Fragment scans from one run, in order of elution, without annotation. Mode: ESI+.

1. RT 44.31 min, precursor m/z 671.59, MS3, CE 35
strong (>30%): 654.7335 634.5165 625.6049 608.4489 607.2665 554.4171 533.4924 494.5372 446.5337
medium (5-30%): 549.4039

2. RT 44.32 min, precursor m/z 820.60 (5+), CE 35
strong (>30%): 974.9741 909.8052 805.7545 802.2325 755.4064
medium (5-30%): 1987.6321 1986.9669 1981.8746 1123.3501 1055.8540 1030.6420 1010.5184 992.5798 986.4664 969.9241 968.9913 967.6018 944.3786 939.3403 938.6254 926.7022 926.0298 923.2619 920.4399 919.4212 901.0264 895.8337 890.9238 854.8644 800.1915 783.9021 783.2096 703.5684 663.6311 562.4255 446.3593

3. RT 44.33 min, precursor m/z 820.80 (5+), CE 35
strong (>30%): 1952.8771 974.6101 927.0027 926.1653 919.5424 909.8210 805.6584 802.2096 783.5867
medium (5-30%): 1999.4242 1998.7542 1955.4749 1938.0367 1914.3998 1896.0934 1145.0657 1123.5430 1055.7061 1048.5515 1031.1448 1010.9190 975.2971 968.4149 963.5827 962.6345 944.2680 937.8909 920.6352 905.2756 890.8594 842.5059 806.4299 755.3791 752.0952 733.4398 562.6389

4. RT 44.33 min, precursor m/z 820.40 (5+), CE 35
strong (>30%): 974.6413 926.2482 909.6822 805.6201 802.2119
medium (5-30%): 1998.1165 1997.4021 1996.6415 1962.4358 1073.9388 1031.1361 1010.4075 987.0156 969.2708 968.4941 965.4856 963.1995 944.0270 941.6373 938.0115 923.5776 919.9918 918.9471 905.6709 904.9622 901.1517 891.5422 890.8094 798.5790 796.4527 773.0981 755.4508 745.1777 744.5417 662.0526 446.3091

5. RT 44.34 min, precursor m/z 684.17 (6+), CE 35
strong (>30%): 987.0405 779.9341 728.0458 671.7882 668.6486 653.1605
medium (5-30%): 1934.3143 1011.0662 939.3157 937.9318 901.4785 900.6460 895.7006 842.4638 835.4726 805.5616 801.3609 791.4513 780.7507 774.0250 773.0150 762.2425 744.5252 739.9260 738.8633 727.3448 724.5068 716.7271 703.8957 671.1602 667.0317 665.7326 664.4651 658.3229 562.2964 446.3279

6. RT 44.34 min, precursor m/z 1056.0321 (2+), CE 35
strong (>30%): 1993.1726 1929.2185 1734.8411 1733.7762 1646.7567 1374.7302 1373.7057 965.7966 956.7701 738.2795
medium (5-30%): 1990.4784 1970.0398 1965.9689 1964.3119 1957.6521 1956.1213 1716.6427 1715.7323 1647.8431 1575.9003 1505.8575 1504.7457 1488.6805 1173.6521 1038.6234 1037.9480 947.8318 907.1003 867.5673 858.5863 837.5155 739.2793 720.3635 557.3895 465.2678 378.3048

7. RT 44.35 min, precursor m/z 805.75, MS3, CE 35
strong (>30%): 768.5148 742.3139 735.8462 731.7541 690.5983 638.4727 635.5113 560.0665 401.2656
medium (5-30%): 739.7380 733.3813 703.5737 700.0602 686.4409 663.1741 629.1157 617.7220 562.7925 513.4672 472.2292 446.4828 427.2396 415.7623 398.4405 309.1653 235.2747 231.1030

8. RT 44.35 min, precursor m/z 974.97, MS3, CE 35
strong (>30%): 933.9247 919.7527 893.8260 884.3602 833.9727 761.3353 446.0229
medium (5-30%): 908.4576 905.0557 892.9282 859.0742 735.4663 733.3882 717.5140 682.4686 661.8056 628.4771 572.5481 447.3179 301.7409

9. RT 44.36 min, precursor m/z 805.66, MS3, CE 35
strong (>30%): 778.7878 777.7226 771.3754 733.1552 731.4680 718.5622 656.1519 611.4507 559.5585 444.5010 389.5176
medium (5-30%): 800.8984 661.8898 562.3810 357.0893

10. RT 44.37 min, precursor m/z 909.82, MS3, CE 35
strong (>30%): 891.2081 886.3569
medium (5-30%): 842.2477 831.4600 717.3729 714.3548 417.3078 290.9223
weak (<5%): 481.2686 317.9803

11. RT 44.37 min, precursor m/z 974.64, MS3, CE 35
strong (>30%): 939.2278 937.6739 925.5877 894.8124 893.6183 844.7237 764.3242 660.1712
medium (5-30%): 883.0816 674.3478 663.6453

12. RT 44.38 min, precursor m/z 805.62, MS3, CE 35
strong (>30%): 783.0264 772.8693 446.4990
medium (5-30%): 716.9210 612.2958 586.1549 535.4631 286.0956 257.3693
weak (<5%): 614.5013

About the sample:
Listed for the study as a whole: food metagenome, blank sample
MS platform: LTQ-FT (Thermo Fisher Scientific)
Sample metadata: food: Pork sausage Vienna; organism: food metagenome
Data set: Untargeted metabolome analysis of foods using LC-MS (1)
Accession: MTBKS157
